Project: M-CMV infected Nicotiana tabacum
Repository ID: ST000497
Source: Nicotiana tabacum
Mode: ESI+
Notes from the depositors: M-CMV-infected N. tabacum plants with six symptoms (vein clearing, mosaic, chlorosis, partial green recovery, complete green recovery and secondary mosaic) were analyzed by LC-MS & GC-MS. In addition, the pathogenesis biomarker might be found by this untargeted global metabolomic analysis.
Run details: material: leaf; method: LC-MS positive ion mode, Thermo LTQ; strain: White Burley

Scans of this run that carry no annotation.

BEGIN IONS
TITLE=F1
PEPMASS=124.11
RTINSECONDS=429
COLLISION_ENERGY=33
57.00 1
67.74 5
78.94 2
94.96 2
105.43 1
107.01 100
123.87 68
END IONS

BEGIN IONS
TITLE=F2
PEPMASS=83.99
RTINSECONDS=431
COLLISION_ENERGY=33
82.93 3
83.87 100
END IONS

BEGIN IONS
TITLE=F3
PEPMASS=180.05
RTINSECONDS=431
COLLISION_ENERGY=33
118.85 1
121.07 1
122.88 4
131.86 15
132.97 72
133.96 67
134.93 24
136.00 3
136.99 2
144.25 1
145.10 1
147.06 3
148.12 1
150.92 8
152.09 4
153.23 1
160.90 15
162.19 32
163.03 100
180.05 3
END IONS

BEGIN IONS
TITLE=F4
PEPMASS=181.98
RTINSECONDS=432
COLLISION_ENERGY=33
132.96 51
134.03 100
135.02 42
135.96 7
160.85 2
161.91 3
163.00 8
163.89 26
164.96 4
180.08 1
182.01 1
END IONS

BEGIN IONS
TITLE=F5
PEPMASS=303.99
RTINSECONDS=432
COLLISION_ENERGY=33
110.87 3
199.05 25
285.19 3
286.34 22
286.96 100
END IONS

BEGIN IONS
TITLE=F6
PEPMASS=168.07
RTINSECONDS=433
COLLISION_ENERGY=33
84.01 2
84.90 2
94.93 1
99.87 1
104.76 2
106.87 3
108.06 1
111.02 2
118.07 2
121.05 36
121.97 24
123.01 7
124.22 2
125.06 4
126.02 2
130.16 2
130.95 3
131.76 3
133.00 2
134.91 2
136.01 3
139.04 10
139.90 20
141.02 3
149.05 39
149.93 100
151.05 96
168.12 4
END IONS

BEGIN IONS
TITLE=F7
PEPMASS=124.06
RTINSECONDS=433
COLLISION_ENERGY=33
56.90 1
67.92 5
78.88 1
94.96 1
105.88 4
106.93 100
123.97 72
END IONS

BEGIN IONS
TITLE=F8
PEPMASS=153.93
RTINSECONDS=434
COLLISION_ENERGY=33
92.84 1
95.01 1
106.87 4
108.93 3
124.97 5
125.94 3
134.85 13
135.74 100
136.99 3
153.86 4
END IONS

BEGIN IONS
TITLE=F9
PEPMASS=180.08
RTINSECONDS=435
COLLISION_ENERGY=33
123.10 3
132.04 12
132.95 73
134.05 81
135.00 23
135.95 3
137.05 1
137.93 1
144.38 1
144.99 2
147.03 1
148.01 2
151.00 7
152.07 3
160.95 14
162.01 19
163.07 100
179.99 4
END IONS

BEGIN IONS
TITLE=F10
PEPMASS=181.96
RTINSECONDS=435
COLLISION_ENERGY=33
133.01 49
134.08 100
135.02 39
135.98 6
153.02 1
154.05 1
160.95 2
161.99 3
163.16 9
163.96 21
165.06 4
181.92 1
END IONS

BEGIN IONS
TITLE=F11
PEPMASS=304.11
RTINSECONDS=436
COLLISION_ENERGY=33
110.98 2
198.97 21
285.48 3
286.37 19
286.98 100
END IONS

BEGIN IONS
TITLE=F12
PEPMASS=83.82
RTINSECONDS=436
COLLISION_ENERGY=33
83.87 100
END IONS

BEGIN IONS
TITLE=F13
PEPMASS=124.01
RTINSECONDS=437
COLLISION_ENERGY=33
56.84 1
67.88 7
78.90 2
94.91 2
105.93 4
106.85 100
124.01 68
END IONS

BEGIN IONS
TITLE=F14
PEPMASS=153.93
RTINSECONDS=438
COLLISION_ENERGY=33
92.92 1
94.94 2
96.82 1
106.95 5
109.01 3
111.07 1
125.02 5
125.97 3
135.10 24
135.77 100
137.00 4
153.92 4
END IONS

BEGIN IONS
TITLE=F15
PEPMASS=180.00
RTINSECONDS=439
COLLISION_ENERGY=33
121.01 1
123.02 5
132.11 18
133.03 64
134.03 56
135.14 23
136.21 2
137.21 1
143.95 1
144.87 3
146.71 3
147.95 2
149.97 1
151.01 8
152.00 4
160.97 16
162.03 25
163.03 100
180.15 2
END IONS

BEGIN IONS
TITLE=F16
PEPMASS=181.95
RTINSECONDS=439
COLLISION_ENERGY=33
133.04 56
133.96 100
134.99 39
136.03 6
153.10 1
160.97 2
161.98 3
163.22 10
163.93 21
165.07 4
180.03 1
181.84 1
END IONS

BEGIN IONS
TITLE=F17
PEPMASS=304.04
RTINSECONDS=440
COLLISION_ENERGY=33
110.94 2
199.10 19
285.38 3
286.84 100
END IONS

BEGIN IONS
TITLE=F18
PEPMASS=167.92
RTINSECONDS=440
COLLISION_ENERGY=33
60.87 2
83.90 3
84.98 1
106.94 4
108.98 3
110.85 3
112.10 2
120.91 41
121.98 25
123.08 7
123.88 2
124.90 2
126.05 2
129.94 2
130.95 3
131.97 3
133.05 2
133.87 1
135.26 4
136.03 3
138.00 1
138.94 18
140.02 19
141.10 1
148.98 44
149.97 85
151.15 100
168.05 3
END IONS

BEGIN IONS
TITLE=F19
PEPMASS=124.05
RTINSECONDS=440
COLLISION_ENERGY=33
56.86 1
67.96 6
78.89 2
94.98 2
105.30 1
106.90 100
123.90 74
END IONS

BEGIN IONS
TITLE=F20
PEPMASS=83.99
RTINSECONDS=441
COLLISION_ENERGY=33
65.98 1
83.85 100
END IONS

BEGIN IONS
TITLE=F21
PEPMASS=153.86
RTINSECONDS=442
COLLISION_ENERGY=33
92.93 1
94.97 2
107.07 3
108.05 1
109.01 3
124.90 5
125.91 3
134.92 14
135.96 100
136.96 4
153.94 3
END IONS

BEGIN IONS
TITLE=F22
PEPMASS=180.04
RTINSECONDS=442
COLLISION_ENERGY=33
123.02 6
132.06 14
132.97 77
134.03 70
135.06 30
136.02 2
137.10 2
145.10 2
146.89 2
148.11 2
150.36 1
151.14 6
152.01 3
160.87 16
161.82 20
162.98 100
163.92 1
180.05 4
END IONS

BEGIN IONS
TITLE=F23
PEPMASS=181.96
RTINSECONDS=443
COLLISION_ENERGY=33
132.95 50
133.92 100
135.02 39
136.06 6
161.05 2
161.99 3
163.19 10
163.91 17
164.96 4
180.06 1
END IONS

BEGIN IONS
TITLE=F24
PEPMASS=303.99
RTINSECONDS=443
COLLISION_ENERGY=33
110.97 1
199.06 22
285.43 4
286.80 100
END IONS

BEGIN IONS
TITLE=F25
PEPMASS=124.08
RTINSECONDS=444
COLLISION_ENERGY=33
56.94 1
67.94 6
79.02 2
94.92 2
106.09 6
106.93 100
124.02 70
END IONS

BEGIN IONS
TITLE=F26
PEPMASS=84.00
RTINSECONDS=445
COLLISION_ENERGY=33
83.05 4
83.92 100
END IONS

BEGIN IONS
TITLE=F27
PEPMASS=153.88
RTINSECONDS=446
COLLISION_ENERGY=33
92.98 2
95.01 1
106.82 4
108.11 1
109.04 3
111.06 1
124.96 5
125.92 3
135.08 23
135.83 100
137.05 4
153.95 4
END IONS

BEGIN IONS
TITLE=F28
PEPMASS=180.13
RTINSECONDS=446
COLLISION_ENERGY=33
123.00 3
131.95 10
132.98 81
133.95 100
135.04 28
135.99 2
136.99 2
145.07 1
146.98 1
148.13 2
151.10 6
152.04 3
161.09 12
162.05 21
163.07 80
180.16 3
END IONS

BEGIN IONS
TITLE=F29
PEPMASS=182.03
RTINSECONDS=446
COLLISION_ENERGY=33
105.08 1
132.99 48
133.99 100
134.94 40
135.97 6
153.09 1
161.08 2
162.22 3
163.21 9
163.96 24
165.03 4
180.01 1
END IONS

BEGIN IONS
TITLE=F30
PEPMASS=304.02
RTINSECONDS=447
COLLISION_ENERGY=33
111.02 2
199.00 18
285.41 4
286.73 100
END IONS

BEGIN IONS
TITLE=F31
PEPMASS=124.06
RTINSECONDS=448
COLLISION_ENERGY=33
56.80 1
67.90 7
78.99 1
94.89 2
105.91 4
106.87 100
123.95 70
END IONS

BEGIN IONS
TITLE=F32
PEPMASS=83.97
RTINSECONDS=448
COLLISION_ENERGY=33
83.85 100
END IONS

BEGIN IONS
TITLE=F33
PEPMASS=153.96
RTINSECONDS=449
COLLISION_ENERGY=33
94.99 2
106.96 4
107.99 1
109.00 3
111.03 2
124.98 4
125.87 3
134.83 14
135.75 100
136.97 4
153.99 3
END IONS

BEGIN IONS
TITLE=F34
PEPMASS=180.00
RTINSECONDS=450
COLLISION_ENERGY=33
56.98 1
109.01 1
119.15 1
120.00 1
120.99 1
122.96 6
132.01 15
132.92 74
133.98 63
135.03 29
136.02 2
137.01 2
145.11 2
146.89 3
148.11 2
151.14 7
152.08 4
160.35 2
161.06 17
162.07 31
163.08 100
180.16 4
END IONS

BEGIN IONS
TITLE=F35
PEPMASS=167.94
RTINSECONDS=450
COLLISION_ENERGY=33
60.92 1
83.90 3
84.96 3
96.97 1
104.76 2
109.23 2
110.95 1
119.03 1
120.90 41
121.99 25
122.93 8
125.04 3
125.92 2
129.89 4
130.94 3
131.93 6
132.91 2
135.07 2
136.02 2
137.08 1
138.38 2
139.02 19
140.05 23
141.01 2
149.00 52
149.94 94
151.06 100
168.04 3
END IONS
